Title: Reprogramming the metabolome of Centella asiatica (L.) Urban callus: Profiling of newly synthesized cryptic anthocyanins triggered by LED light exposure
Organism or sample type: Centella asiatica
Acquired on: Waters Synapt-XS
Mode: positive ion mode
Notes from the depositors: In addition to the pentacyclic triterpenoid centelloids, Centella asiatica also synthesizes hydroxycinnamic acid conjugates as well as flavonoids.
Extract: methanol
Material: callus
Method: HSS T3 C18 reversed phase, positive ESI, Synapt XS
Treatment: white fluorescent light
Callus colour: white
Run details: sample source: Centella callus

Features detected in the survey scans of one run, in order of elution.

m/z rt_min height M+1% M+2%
305.136 3.73 2.4e2 - -
285.119 3.74 5.8e2 - -
358.187 3.74 4.8e2 - -
230.085 3.74 3.6e2 - -
199.112 3.75 4.0e2 - -
423.205 3.75 3.0e2 - -
730.204 3.75 3.0e2 - -
721.218 3.75 2.7e2 - -
701.253 3.75 3.3e2 - -
340.159 3.75 5.7e2 - -
213.056 3.75 4.6e2 - -
379.114 3.76 2.7e2 - -
383.073 3.76 3.4e2 - -
378.111 3.76 3.0e2 - -
363.143 3.76 2.9e2 - -
188.084 3.77 4.6e2 - -
247.126 3.77 3.1e2 - -
701.263 3.77 2.9e2 - -
262.150 3.78 2.6e2 - -
209.570 3.78 2.5e2 - -
247.147 3.78 2.7e2 - -
280.117 3.80 2.6e2 - -
224.145 3.81 3.5e2 - -
330.193 3.81 2.3e2 - -
200.004 3.81 3.2e2 - -
247.144 3.84 3.4e2 - -
330.188 3.84 2.5e2 - -
227.156 3.85 4.2e2 - -
229.171 3.85 2.7e2 - -
215.153 3.86 2.9e2 - -
400.206 3.86 2.6e2 - -
357.182 3.86 2.9e2 35 -
362.137 3.86 2.7e2 - -
330.193 3.88 3.0e2 - -
158.972 3.88 2.7e2 - -
280.121 3.88 2.5e2 - -
247.148 3.89 4.3e2 - -
396.127 3.89 3.4e2 - -
377.115 3.90 3.8e2 - -
502.182 3.91 2.4e2 - -
385.247 3.91 4.7e2 - -
215.156 3.91 3.1e2 - -
396.131 3.92 3.6e2 - -
330.187 3.93 2.7e2 - -
231.065 3.95 2.9e2 - -
354.311 3.95 2.3e2 - -
171.161 3.95 3.0e2 - -
191.008 3.96 2.7e2 - -
211.123 3.96 2.6e2 - -
280.117 3.97 2.8e2 - -
228.152 3.99 8.2e2 - -
428.174 3.99 5.3e2 - -
502.188 4.02 4.8e2 - -
357.183 4.02 2.4e2 - -
231.188 4.02 3.6e2 - -
377.110 4.04 2.4e2 - -
280.117 4.05 2.4e2 - -
525.247 4.06 6.7e2 - -
158.015 4.06 3.8e2 - -
372.119 4.11 3.2e2 - -
194.132 4.11 2.3e2 - -
400.205 4.12 2.4e2 - -
171.159 4.14 2.6e2 - -
339.153 4.15 4.8e2 - -
325.111 4.16 3.4e2 - -
400.219 4.16 2.7e2 - -
231.068 4.17 6.4e2 - -
357.186 4.18 4.8e2 - -
277.140 4.18 2.7e2 - -
400.214 4.18 2.6e2 - -
171.161 4.20 2.9e2 - -
245.113 4.21 4.1e2 - -
372.117 4.21 2.9e2 - -
229.130 4.21 2.8e2 - -
474.138 4.22 4.7e2 - -
409.168 4.23 2.4e2 - -
197.108 4.23 2.8e2 - -
227.102 4.25 2.7e2 - -
234.151 4.25 2.6e2 - -
191.008 4.25 3.1e2 - -
377.113 4.26 6.2e2 - -
488.202 4.26 3.0e2 43 -
249.080 4.26 2.9e2 - -
229.135 4.26 3.6e2 - -
377.109 4.27 6.0e2 - -
474.144 4.28 4.3e2 36 -
231.069 4.28 6.6e2 - -
322.145 4.28 2.9e2 - -
502.233 4.28 8.1e2 29 17
304.133 4.28 4.4e2 - -
171.126 4.29 6.9e2 - -
332.146 4.30 2.5e2 - -
392.131 4.30 7.3e2 18 -
281.137 4.30 2.8e2 - -
171.163 4.31 2.6e2 - -
474.139 4.33 7.2e2 24 -
229.134 4.33 3.6e2 - -
321.146 4.33 3.3e2 - -
408.150 4.33 2.4e2 - -
474.143 4.34 6.4e2 27 16
361.137 4.34 5.0e2 - -
377.224 4.36 3.2e2 28 -
330.192 4.37 3.0e2 - -
284.187 4.37 2.5e2 - -
474.144 4.37 4.0e2 - -
377.211 4.38 2.7e2 - -
200.004 4.39 5.2e2 - -
330.189 4.43 5.5e2 - -
171.160 4.43 2.6e2 - -
399.120 4.43 2.9e2 - -
280.115 4.43 2.6e2 - -
326.122 4.43 2.4e2 - -
245.169 4.44 2.9e2 - -
388.153 4.44 2.6e2 - -
191.009 4.44 2.5e2 - -
191.008 4.44 3.6e2 - -
224.145 4.45 3.1e2 - -
194.132 4.45 2.4e2 - -
433.152 4.47 4.1e2 - -
280.122 4.47 2.8e2 - -
326.117 4.48 2.6e2 - -
660.225 4.48 3.8e2 - -
262.170 4.48 3.0e2 - -
399.115 4.49 6.8e2 - -
395.170 4.49 2.7e2 - -
395.161 4.50 2.8e2 - -
229.168 4.50 2.4e2 - -
201.137 4.52 7.4e2 - -
330.191 4.52 6.7e2 - -
201.139 4.53 7.4e2 - -
224.143 4.54 3.2e2 - -
200.001 4.57 4.9e2 - -
330.185 4.57 4.1e2 - -
330.192 4.57 3.8e2 - -
353.165 4.57 3.0e2 25 -
415.095 4.58 3.7e2 - -
399.120 4.58 8.8e2 - -
242.169 4.58 2.5e2 - -
353.169 4.60 2.4e2 - -
221.096 4.62 3.1e2 - -
626.220 4.62 2.4e2 - -
347.151 4.62 3.2e2 - -
224.145 4.63 3.2e2 - -
330.186 4.63 3.0e2 - -
359.123 4.63 5.5e2 - -
221.099 4.64 3.9e2 - -
341.112 4.65 4.9e2 - -
395.167 4.65 4.6e2 - -
415.088 4.65 4.0e2 - -
259.126 4.66 2.4e2 - -
419.148 4.67 3.3e2 - -
200.002 4.67 4.6e2 - -
354.311 4.68 2.6e2 - -
626.212 4.68 2.5e2 - -
231.188 4.69 5.6e2 - -
457.105 4.69 3.1e2 - -
204.176 4.70 3.3e2 - -
171.162 4.70 2.7e2 - -
263.159 4.71 4.0e2 - -
626.220 4.71 2.7e2 - -
326.119 4.73 3.1e2 - -
442.137 4.73 2.5e2 - -
396.172 4.73 2.5e2 - -
224.141 4.73 2.7e2 - -
162.067 4.74 3.0e2 - -
326.169 4.74 7.5e2 - -
231.066 4.75 2.6e2 - -
431.176 4.75 2.5e2 - -
419.148 4.75 4.4e2 32 -
457.112 4.75 3.1e2 - -
459.278 4.78 3.5e2 - -
426.231 4.79 3.0e2 - -
158.973 4.79 4.0e2 - -
194.132 4.79 2.4e2 - -
414.134 4.80 5.1e2 32 -
560.251 4.80 2.6e2 23 -
626.217 4.83 2.8e2 42 -
158.015 4.83 4.0e2 - -
263.164 4.83 2.7e2 - -
227.156 4.84 2.5e2 - -
217.169 4.85 2.7e2 - -
626.226 4.86 2.5e2 - -
166.063 4.88 3.0e2 - -
511.241 4.91 3.3e2 - -
293.182 4.91 3.9e2 - -
251.156 4.91 2.8e2 - -
626.217 4.92 2.4e2 - -
177.066 4.92 2.5e2 - -
276.155 4.93 5.4e2 - -
511.234 4.96 2.6e2 - -
392.147 4.96 2.6e2 - -
401.131 4.97 2.4e2 - -
399.120 4.99 7.8e2 - -
401.136 4.99 4.0e2 - -
280.118 4.99 2.7e2 - -
211.122 5.00 3.4e2 - -
427.233 5.01 4.5e2 - -
191.008 5.02 3.1e2 - -
211.125 5.03 4.2e2 - -
401.131 5.03 2.5e2 - -
386.144 5.03 2.4e2 - -
224.145 5.04 3.7e2 - -
280.115 5.04 2.9e2 - -
191.006 5.04 2.5e2 - -
171.163 5.05 3.1e2 - -
396.178 5.06 4.3e2 - -
158.016 5.06 3.1e2 - -
357.110 5.06 2.4e2 - -
397.103 5.07 2.5e2 - -
283.187 5.08 4.5e2 - -
449.177 5.08 3.7e2 - -
158.013 5.08 2.8e2 - -
277.139 5.08 4.8e2 - -
392.146 5.08 3.3e2 - -
167.131 5.09 5.0e2 - -
399.115 5.09 2.4e2 - -
199.102 5.09 4.4e2 - -
661.227 5.09 3.1e2 - -
560.261 5.10 3.2e2 36 -
213.141 5.10 8.4e2 - -
191.009 5.10 3.4e2 - -
326.118 5.10 3.0e2 - -
163.052 5.11 3.3e2 - -
287.113 5.12 6.9e2 18 -
441.136 5.12 5.4e2 - -
199.102 5.12 2.7e2 - -
354.312 5.12 2.4e2 - -
338.150 5.13 2.3e2 - -
217.172 5.15 4.1e2 - -
224.146 5.15 3.4e2 - -
314.094 5.15 3.0e2 - -
144.092 5.15 2.8e2 - -
433.207 5.15 2.4e2 - -
517.191 5.17 3.2e2 33 -
144.090 5.18 3.4e2 - -
296.152 5.20 4.1e2 - -
362.205 5.20 2.8e2 - -
158.015 5.20 4.4e2 - -
224.144 5.21 4.0e2 - -
280.117 5.21 2.6e2 - -
339.187 5.21 3.3e2 - -
401.138 5.22 7.2e2 - -
339.725 5.22 3.5e2 - -
180.116 5.22 8.4e2 - -
302.176 5.23 3.1e2 - -
697.213 5.23 2.6e2 - -
560.263 5.23 3.7e2 - -
463.173 5.23 3.4e2 - -
341.116 5.26 5.6e2 - -
339.193 5.26 5.0e2 24 -
181.062 5.27 2.5e2 - -
300.113 5.28 2.5e2 - -
413.173 5.28 6.3e2 30 -
382.228 5.28 5.9e2 27 -
697.221 5.30 2.9e2 - -
272.131 5.30 2.5e2 - -
347.103 5.30 2.6e2 - -
363.100 5.31 6.9e2 - -
249.080 5.31 3.7e2 - -
199.043 5.31 2.4e2 - -
261.142 5.31 2.4e2 - -
200.006 5.32 3.5e2 - -
231.068 5.33 6.5e2 - -
280.110 5.33 2.5e2 - -
697.234 5.33 2.5e2 - -
158.014 5.35 3.5e2 - -
280.119 5.35 2.7e2 - -
291.129 5.36 2.9e2 - -
304.112 5.36 3.3e2 - -
327.171 5.36 4.8e2 - -
285.097 5.37 3.2e2 - -
194.132 5.37 2.4e2 - -
697.212 5.37 3.5e2 - -
375.116 5.37 2.8e2 - -
191.008 5.39 3.0e2 - -
351.193 5.41 6.2e2 - -
697.218 5.42 4.0e2 - -
398.136 5.42 2.8e2 - -
354.305 5.42 2.4e2 - -
158.973 5.43 4.1e2 - -
177.069 5.44 6.8e2 - -
698.213 5.44 2.5e2 - -
195.081 5.44 6.6e2 - -
398.138 5.44 4.5e2 - -
407.175 5.44 3.7e2 32 -
363.099 5.44 3.2e2 - -
375.123 5.44 3.6e2 30 -
280.113 5.45 3.6e2 - -
397.188 5.46 3.1e2 - -
417.107 5.46 2.6e2 33 -
697.203 5.46 4.1e2 - -
163.088 5.46 2.5e2 - -
449.135 5.48 3.3e2 - -
398.145 5.48 3.0e2 - -
330.193 5.49 3.5e2 - -
499.187 5.49 2.6e2 - -
440.206 5.49 2.5e2 - -
209.143 5.50 3.9e2 - -
440.214 5.50 3.2e2 - -
330.189 5.50 4.0e2 - -
317.125 5.51 6.7e2 - -
479.192 5.52 4.2e2 - -
160.055 5.52 8.5e2 - -
417.112 5.52 5.2e2 - -
227.155 5.52 3.8e2 - -
330.194 5.52 2.7e2 - -
379.154 5.53 4.1e2 - -
479.184 5.53 2.9e2 - -
393.081 5.53 2.5e2 - -
416.183 5.54 2.4e2 - -
440.208 5.54 2.4e2 - -
231.068 5.55 2.3e2 - -
217.172 5.56 5.3e2 - -
200.001 5.56 3.4e2 - -
302.173 5.57 6.8e2 - -
375.156 5.57 3.0e2 - -
397.183 5.57 6.1e2 28 -
224.145 5.57 3.8e2 - -
393.088 5.57 2.7e2 - -
731.248 5.58 5.2e2 - -
186.068 5.58 2.4e2 - -
181.062 5.58 3.6e2 - -
231.068 5.58 2.3e2 - -
731.223 5.59 5.7e2 - -
258.586 5.59 3.1e2 - -
378.107 5.59 2.4e2 - -
731.233 5.60 6.3e2 42 -
698.218 5.60 5.0e2 - -
441.137 5.61 6.4e2 32 -
227.156 5.61 4.2e2 - -
375.151 5.61 2.7e2 - -
167.131 5.62 2.8e2 - -
195.129 5.63 7.4e2 - -
698.213 5.63 7.7e2 - -
223.111 5.63 3.8e2 - -
224.144 5.63 4.0e2 - -
171.162 5.64 2.7e2 - -
238.089 5.65 2.9e2 - -
371.294 5.66 7.9e2 26 -
223.111 5.67 4.1e2 - -
224.147 5.68 2.6e2 - -
301.138 5.68 2.5e2 - -
205.101 5.68 2.5e2 - -
191.010 5.68 3.0e2 - -
425.173 5.68 7.0e2 28 -
281.107 5.68 6.4e2 16 -
147.055 5.68 4.6e2 - -
149.086 5.69 3.0e2 - -
786.226 5.69 3.2e2 - -
301.143 5.70 3.5e2 - -
194.132 5.70 2.5e2 - -
158.970 5.70 3.4e2 - -
439.133 5.70 3.3e2 - -
348.093 5.70 2.8e2 - -
352.231 5.70 2.3e2 - -
348.097 5.71 3.5e2 - -
699.223 5.71 2.4e2 - -
699.214 5.71 3.5e2 - -
158.974 5.73 3.3e2 - -
191.005 5.73 3.0e2 - -
287.145 5.73 2.5e2 - -
391.116 5.75 6.2e2 - -
389.133 5.75 2.6e2 - -
181.064 5.75 2.4e2 - -
384.178 5.76 4.6e2 - -
398.143 5.76 3.4e2 - -
158.109 5.76 3.0e2 - -
426.210 5.76 2.7e2 - -
214.103 5.76 2.8e2 - -
586.211 5.78 2.3e2 - -
555.211 5.78 2.6e2 - -
354.317 5.79 2.7e2 - -
224.145 5.80 3.8e2 - -
302.230 5.81 7.6e2 - -
697.215 5.82 3.0e2 - -
247.185 5.83 3.3e2 - -
385.143 5.84 3.9e2 - -
402.166 5.84 2.4e2 - -
217.171 5.84 8.5e2 21 -
452.150 5.85 2.4e2 - -
158.015 5.87 3.1e2 - -
452.157 5.87 3.0e2 - -
211.160 5.88 4.0e2 - -
238.174 5.88 3.1e2 - -
330.192 5.89 3.8e2 - -
362.217 5.89 5.1e2 - -
194.135 5.90 2.5e2 - -
330.186 5.90 3.7e2 - -
265.175 5.91 7.0e2 22 -
403.093 5.91 3.0e2 - -
470.277 5.92 2.8e2 29 -
288.078 5.93 5.0e2 - -
470.281 5.93 2.6e2 - -
507.200 5.93 2.5e2 - -
398.138 5.95 7.4e2 27 12
399.148 5.95 2.7e2 34 -
403.090 5.95 2.8e2 - -
467.155 5.95 2.4e2 - -
263.119 5.96 2.8e2 - -
431.244 5.96 4.1e2 - -
